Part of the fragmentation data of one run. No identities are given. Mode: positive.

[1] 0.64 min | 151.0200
68.9815:100 110.0092:36 66.0173:31 128.0199:25 86.9926:24 82.0130:22 69.9817:17 111.0103:11 70.9775:8 96.9895:7 129.0222:7 87.9917:6 88.9892:5 112.0031:4 83.0145:4 100.0260:4

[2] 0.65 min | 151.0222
68.9814:100 110.0084:49 66.0194:33 128.0191:31 82.0129:24 86.9920:22 70.9796:13 69.9830:11 96.9894:10 111.0095:10 129.0194:5 83.0132:5 67.0209:4

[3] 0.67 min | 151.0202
68.9811:100 110.0087:45 66.0184:29 128.0183:27 82.0129:23 86.9915:22 70.9794:12 69.9832:10 96.9871:9 111.0128:7 88.9898:5

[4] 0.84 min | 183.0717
69.0332:100 83.0475:44 85.0288:23 99.0407:18 81.0324:13 73.0299:11 61.0284:9 71.0469:8 123.0279:6 77.0370:5 79.0555:5 84.0803:5

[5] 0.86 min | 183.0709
69.0331:100 83.0484:26 85.0298:22 91.0545:11 77.0369:10 71.0495:9 109.0586:9 81.0353:8 111.0479:7 87.0479:7 73.0272:7 123.0409:7 99.0418:6 65.0529:5 97.9724:5 92.0476:5 136.0751:5 73.0462:5 97.0278:5 61.0285:4

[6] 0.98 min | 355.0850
163.0398:100 177.0526:12 164.0431:10 233.1341:5 107.0539:5 310.0843:5

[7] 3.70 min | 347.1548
185.1172:100 81.0690:18 167.1023:14 186.1220:12 139.1102:10 121.1015:8 85.0262:7 173.2249:5 145.0421:4 93.0695:4 95.0860:4

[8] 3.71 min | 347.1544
185.1206:100 121.0998:19 81.0702:19 139.1105:18 186.1232:14 167.1074:10 123.1361:8 85.0272:8 125.0604:6

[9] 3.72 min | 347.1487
185.1197:100 81.0694:20 167.1067:14 186.1230:14 121.1081:12 139.1118:7 133.1176:5 125.0716:5 93.0717:5 123.1174:5 97.0306:5

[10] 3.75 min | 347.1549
185.1178:100 186.1206:17 167.1051:13 139.1110:13 81.0706:12 95.0936:10 121.1022:9

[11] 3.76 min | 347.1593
185.1171:100 121.1021:18 81.0693:17 167.1093:15 186.1187:14 139.1133:10 93.0673:7 95.0837:5 79.0501:4

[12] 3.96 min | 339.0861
177.0527:100 178.0575:18 145.0277:17 117.0414:6 109.0280:5 85.0295:5 101.0322:5

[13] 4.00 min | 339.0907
177.0552:100 145.0296:24 178.0553:12 81.0350:9 146.0315:9 109.0259:8 69.0329:6 149.0586:6 105.0361:6 117.0345:4

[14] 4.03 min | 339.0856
177.0552:100 145.0269:47 81.0322:24 178.0556:12 127.0375:11 69.0316:8 146.0351:7 321.0992:7 109.0323:5 321.1497:5

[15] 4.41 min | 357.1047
177.0548:100 145.0286:22 178.0563:17

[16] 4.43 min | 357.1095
177.0549:100 145.0289:19 178.0563:14

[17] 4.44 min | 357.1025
177.0553:100 145.0307:18 178.0573:12

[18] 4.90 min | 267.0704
105.0338:100 106.0348:18 85.0288:13 123.0443:11 119.0838:9 81.0370:9 145.1090:8 79.0551:8 124.0402:7 205.1154:6 109.0979:5

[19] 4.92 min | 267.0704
105.0336:100 77.0395:18 106.0361:13 81.0338:11 79.0553:8 189.1232:8 131.0899:6 85.0281:6 123.0455:6 121.0663:6 191.1001:5 109.0294:5

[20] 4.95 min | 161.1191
105.0704:100 79.0536:60 81.0699:39 91.0544:33 119.0861:26 77.0391:25 89.0365:24 117.0702:23 93.0692:16 103.0538:16 106.0734:14 131.0856:11 120.0869:9 133.1012:7 107.0854:5 104.0633:5 117.0426:5 129.1188:5 159.2041:5 135.0470:4 69.0743:4

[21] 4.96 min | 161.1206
105.0701:100 91.0548:40 119.0826:30 81.0705:28 79.0535:26 77.0372:24 89.0385:17 103.0540:15 106.0736:13 93.0699:12 117.0367:12 131.0858:9 92.0627:8 118.0768:7 133.1006:7 117.0709:7 67.0508:5 107.0865:5 95.0795:5 115.0526:4 132.0856:4

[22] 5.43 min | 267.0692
105.0332:100 81.0327:14 106.0360:13 69.0338:12 123.0433:11 79.0537:9 85.0330:8 93.0672:6 99.0507:6 81.0755:6 97.0288:5 107.0500:5 207.1570:5 215.0794:4

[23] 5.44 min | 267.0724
105.0336:100 123.0446:14 81.0338:13 69.0329:12 85.0287:10 79.0546:10 77.0417:8 161.0967:5 106.0341:5 131.0850:5 135.0792:4 149.0971:4 173.0965:4 81.0700:4

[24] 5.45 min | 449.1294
105.0337:100 123.0459:39 249.0784:27 267.0863:22 165.0581:16 85.0282:11 97.0302:10 109.0292:10 106.0385:10 127.0398:9 77.0355:7 81.0335:7 145.0484:7 185.1173:7 250.0858:6 268.0978:6 183.0665:6 69.0335:5 389.1226:5 121.0631:5 389.1838:5 137.0590:5 91.0593:5 106.0637:5 99.0489:4 120.0512:4

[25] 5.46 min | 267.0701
105.0332:100 77.0374:14 123.0424:12 79.0539:12 85.0283:11 69.0309:7 81.0357:6 99.0458:5 78.0424:5 163.1143:4

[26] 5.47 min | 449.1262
105.0340:100 249.0769:45 123.0433:27 267.0928:21 165.0563:20 106.0392:19 127.0448:12 109.0274:10 389.1181:8 85.0285:7 145.0453:7 185.0795:7 137.0600:7 147.0434:6 183.0689:6 109.0652:6 121.1026:6 81.0750:5 391.1732:5 119.0490:5 81.0335:4 181.0517:4 97.0298:4 268.0935:4 250.0800:4 121.0402:4 87.0435:4

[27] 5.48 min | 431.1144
105.0332:100 165.0546:22 166.0719:19 85.0288:16 137.0613:15 109.0289:14 81.0323:14 106.0358:12 119.0484:9 127.0431:9 136.0550:9 253.1516:9 131.0488:8 97.0314:7 185.1171:7 81.0702:7 123.0480:7 91.0560:7 235.1573:6 145.0597:6 249.0866:6 99.0416:6 121.0993:5 309.1010:5 163.0512:5 231.0655:5 249.1499:5 147.0448:5

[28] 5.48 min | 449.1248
105.0331:100 249.0756:39 123.0438:29 267.0853:23 165.0590:14 127.0402:14 183.0692:9 137.0622:8 145.0470:8 69.0333:7 268.1051:7 109.0318:7 85.0284:6 97.0271:6 81.0314:6 147.0450:6 119.0528:6 250.0840:6 106.0391:6 231.0641:5 389.1191:5 77.0420:5 93.0673:5

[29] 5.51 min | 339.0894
177.0561:100 145.0295:23 178.0606:15 117.0353:11 97.0389:6 85.0325:5 145.0778:5 107.0870:4

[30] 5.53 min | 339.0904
177.0559:100 145.0297:50 178.0624:17 109.0297:11 69.0307:7 76.0456:7 81.0310:7 105.0347:6 323.1949:4 163.0284:4 233.1192:4

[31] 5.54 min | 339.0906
177.0555:100 145.0305:46 178.0599:15 127.0381:13 85.0270:9 109.0273:6 96.0881:5 250.9862:5 117.0327:5 201.0733:5

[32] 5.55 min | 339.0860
177.0559:100 145.0261:44 178.0577:24 117.0342:10 187.0733:6 109.0426:6 149.0568:6 176.8873:6 85.0329:6 105.0326:5

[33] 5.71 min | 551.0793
303.0490:100 304.0544:14 305.0618:13 177.0590:7 93.0723:4

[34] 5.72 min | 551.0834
303.0519:100 304.0523:12 177.0553:11 305.0594:8 304.1561:5

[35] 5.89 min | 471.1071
163.0397:100 85.0283:43 71.0497:26 129.0553:17 147.0690:13 206.0413:13 325.0876:10 164.0413:8 177.0574:4

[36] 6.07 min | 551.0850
303.0500:100 177.0546:15 304.0534:14

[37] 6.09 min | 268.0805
105.0332:100 134.0580:19 240.1005:19 163.0644:17 109.0994:14 145.1029:12 99.0525:11 81.0684:10 131.0862:9 77.0402:9 135.0623:8 125.0587:8 167.1189:8 91.0524:7 119.0905:7 144.0900:7 69.0356:6 93.0709:6 147.1143:6 173.0997:6 175.1040:6 83.0464:6 187.1521:6 81.0320:6 107.0867:6 123.0803:6 79.0532:6 159.0862:6

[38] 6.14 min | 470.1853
133.0646:100 255.0999:48 163.0403:48 105.0706:22 256.1031:15 85.0287:12 134.0722:12 71.0490:10 129.0561:9 267.0879:9 177.0491:9 201.1711:7 169.1072:7 121.0649:6 205.0984:6 325.0943:6 249.0882:5 203.0920:5 107.0531:5

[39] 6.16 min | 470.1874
133.0645:100 255.0982:48 163.0418:24 105.0712:16 85.0267:13 325.0837:7 134.0674:6 177.0578:6 123.0799:4 129.0529:4

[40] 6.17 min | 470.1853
133.0646:100 255.1048:30 134.0693:13 163.0393:12 105.0676:11 85.0268:7 256.1068:7 177.0495:5

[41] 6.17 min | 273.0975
105.0711:100 105.0347:32 106.0735:10 79.0568:10 103.0507:9 93.0703:8 77.0424:6 173.1406:5 171.1375:5 156.0918:4 160.1201:4 95.0822:4

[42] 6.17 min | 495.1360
177.0556:100 178.0563:19 157.0483:17 195.0585:11 105.0384:10 139.0433:9 333.0506:9 267.0865:8 177.1049:7 249.0820:6 127.0413:6 368.0884:6 329.2252:6 308.0672:5 228.1100:5 353.0888:5

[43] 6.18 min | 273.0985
105.0705:100 105.0334:37 106.0725:12 79.0545:9 77.0384:8 106.0359:8 103.0542:7 93.0696:6 107.0860:5 121.0643:5

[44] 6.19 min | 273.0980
105.0705:100 105.0335:25 79.0533:22 77.0383:13 106.0731:11 91.0539:7 134.0715:5 106.0352:5 103.0575:5 81.0681:4

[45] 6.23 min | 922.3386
255.1024:100 470.1998:34 256.1073:15 290.1419:11 273.1109:9 133.0632:6 274.1249:5 325.0782:5

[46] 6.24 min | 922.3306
255.1013:100 470.2013:29 256.1034:17 471.2014:11 290.1353:9 273.1149:6 471.2635:5 133.0627:4

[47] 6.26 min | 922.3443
255.1042:100 256.1070:19 470.2032:18 273.1101:9 471.2079:8 290.1435:6

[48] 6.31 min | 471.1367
133.0649:100 255.1024:41 163.0376:28 105.0701:15 134.0678:11 256.1058:6 164.0442:6 71.0486:4 85.0238:4

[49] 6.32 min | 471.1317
133.0656:100 163.0377:47 255.1035:35 105.0708:13 134.0715:10 256.1038:6 105.0321:4 164.0390:4

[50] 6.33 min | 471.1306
133.0658:100 163.0395:68 255.1063:41 85.0288:8 105.0709:7 256.1047:7 164.0405:7 71.0491:6 134.0693:6 75.0438:5 177.0529:5 105.0328:4 169.0737:4

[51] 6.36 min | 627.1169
163.0369:100 303.0493:60 325.0960:23 164.0417:14 181.0513:9 326.1153:9 304.0516:7 317.0566:7 165.0454:6 305.0516:5 307.0870:4

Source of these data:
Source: Eremophila falcata
Mass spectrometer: micrOTOF-Q II
Material: leaf extract
Phylogenetic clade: h
Setting: eremean
Data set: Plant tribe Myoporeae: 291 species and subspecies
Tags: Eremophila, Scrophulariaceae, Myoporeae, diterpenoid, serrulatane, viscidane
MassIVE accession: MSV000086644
